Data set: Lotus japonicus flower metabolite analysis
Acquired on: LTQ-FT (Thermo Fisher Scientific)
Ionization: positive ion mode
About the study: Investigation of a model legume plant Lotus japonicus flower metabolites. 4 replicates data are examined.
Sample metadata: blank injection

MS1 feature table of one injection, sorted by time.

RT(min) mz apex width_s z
0.81 223.467 2.8e2 50 -
2.79 223.464 2.2e2 26 -
4.35 223.460 2.9e2 32 -
4.73 223.462 1.9e2 23 -
5.08 324.207 6.9e2 8 -
5.12 249.203 2.4e3 6 -
5.12 437.345 1.4e3 5 -
5.14 1322.988 1.8e3 13 -
5.20 610.184 1.2e3 17 -
5.20 1023.003 1.0e3 8 -
5.20 207.159 6.9e2 5 -
5.22 271.187 1.2e3 12 -
5.22 922.007 1.0e3 11 -
5.22 252.214 9.2e2 11 -
5.24 267.235 2.2e3 15 -
5.24 223.458 1.0e3 15 -
5.28 464.373 2.1e3 56 -
5.32 322.295 2.0e3 39 -
5.32 1422.983 1.4e3 33 -
5.32 1123.001 1.3e3 19 -
5.32 1121.945 9.6e2 11 -
5.35 392.288 1.6e3 24 -
5.47 685.203 8.2e2 13 -
5.51 207.159 2.1e3 26 -
5.51 922.009 1.3e3 25 -
5.55 437.345 2.2e3 76 -
5.61 684.203 2.4e3 62 -
5.67 294.273 5.3e2 14 -
5.82 250.209 2.1e3 19 -
5.84 223.457 1.2e3 11 -
5.91 520.436 1.5e3 21 -
5.93 922.010 1.4e3 11 -
5.93 223.457 1.4e3 19 -
5.93 391.278 9.2e2 14 -
5.95 436.335 8.2e2 7 -
6.01 232.980 1.8e3 45 -
6.10 436.334 7.4e2 14 -
6.13 610.184 1.9e3 49 -
6.13 252.214 1.1e3 25 -
6.15 223.458 1.4e3 20 -
